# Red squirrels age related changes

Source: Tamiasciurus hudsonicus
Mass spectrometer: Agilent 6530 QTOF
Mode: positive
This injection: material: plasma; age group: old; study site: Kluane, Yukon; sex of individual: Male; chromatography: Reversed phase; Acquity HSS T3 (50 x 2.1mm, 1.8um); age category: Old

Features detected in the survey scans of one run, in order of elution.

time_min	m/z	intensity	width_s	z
14.04	725.427	3.2e3	4	1
14.04	303.230	3.0e3	7	-
14.04	447.171	3.0e3	5	1
14.05	281.137	1.2e4	5	1
14.05	223.130	4.1e3	11	-
14.06	249.112	4.2e3	5	-
14.09	253.142	1.1e4	6	1
14.10	213.148	4.4e3	5	1
14.10	184.989	4.7e3	16	-
14.11	291.123	3.9e3	4	-
14.11	337.236	3.7e3	7	-
14.11	711.285	3.2e3	8	1
14.12	302.232	6.4e3	5	1
14.12	347.163	3.8e3	4	-
14.12	234.152	3.5e3	5	-
14.13	283.206	1.9e4	5	1
14.13	459.238	1.7e4	5	1
14.13	441.228	1.2e4	5	1
14.13	265.194	5.9e3	4	1
14.13	477.248	4.7e3	6	-
14.13	258.103	3.9e3	5	2
14.13	512.284	3.0e3	5	-
14.14	301.216	3.6e3	6	-
14.20	297.169	4.6e3	8	-
14.23	255.157	3.3e3	6	-
14.25	158.006	3.2e3	53	-
14.25	322.169	7.5e3	6	1
14.28	253.145	3.9e3	5	-
14.30	383.172	1.4e4	6	1
14.30	271.156	3.1e3	5	-
14.31	293.138	1.1e4	5	1
14.31	149.132	3.8e3	6	1
14.33	187.133	3.1e3	9	-
14.33	155.107	3.1e3	7	-
14.34	241.142	7.5e3	7	1
14.34	209.117	4.5e3	9	-
14.35	237.112	1.3e4	5	1
14.35	197.119	4.5e3	5	1
14.35	223.133	3.7e3	12	-
14.35	367.138	4.2e3	3	-
14.35	230.175	4.1e3	5	-
14.36	252.158	6.7e3	5	-
14.36	212.165	3.7e3	5	-
14.36	323.185	3.6e3	6	-
14.36	713.298	3.4e3	9	1
14.37	323.182	3.7e3	6	-
14.37	121.098	3.6e3	6	-
14.38	231.143	1.1e4	5	1
14.38	181.122	5.5e3	4	1
14.38	221.116	5.4e3	6	1
14.40	335.224	3.5e3	5	1
14.40	533.237	4.3e3	7	1
14.40	335.221	3.7e3	6	1
14.41	184.989	5.3e3	17	-
14.45	181.087	3.6e3	2	-
14.45	163.111	1.1e4	6	1
14.47	209.096	3.4e3	3	-
14.48	209.100	3.1e3	5	-
14.49	297.170	4.0e3	6	-
14.49	197.114	3.1e3	3	-
14.52	143.960	5.8e3	63	-
14.53	247.095	5.6e3	5	-
14.54	225.116	4.9e3	5	-
14.56	211.132	3.6e3	20	-
14.59	819.838	4.4e3	5	-
14.59	819.587	4.4e3	5	2
14.60	379.212	5.9e3	6	1
14.61	349.202	4.1e3	5	-
14.62	297.172	3.0e3	5	-
14.63	182.985	9.8e3	532	-
14.63	267.160	4.0e3	9	-
14.64	318.211	3.6e3	5	-
14.65	268.188	5.2e3	7	-
14.65	351.146	3.1e3	6	-
14.65	231.158	3.5e3	5	-
14.66	214.178	6.0e3	8	-
14.70	143.961	5.6e3	13	-
14.70	263.127	4.3e3	5	-
14.71	239.133	3.3e3	3	-
14.72	261.112	1.2e4	6	1
14.80	533.236	3.4e3	13	1
14.80	158.006	3.2e3	22	-
14.80	191.164	5.1e3	8	-
14.80	335.220	3.5e3	6	-
14.81	245.079	2.0e4	5	1
14.81	149.022	1.2e4	6	-
14.82	223.099	8.3e3	4	-
14.82	251.127	6.7e3	6	1
14.82	59.050	4.0e3	7	-
14.82	115.112	3.1e3	6	-
14.84	279.158	6.8e3	9	-
14.84	412.270	4.0e3	5	-
14.84	257.175	3.2e3	6	-
14.85	192.139	1.9e4	5	-
14.85	301.216	9.5e3	5	1
14.85	535.252	7.8e3	5	1
14.85	216.196	7.2e3	4	1
14.85	319.227	6.8e3	5	1
14.85	238.178	5.8e3	5	-
14.87	549.231	3.4e3	5	1
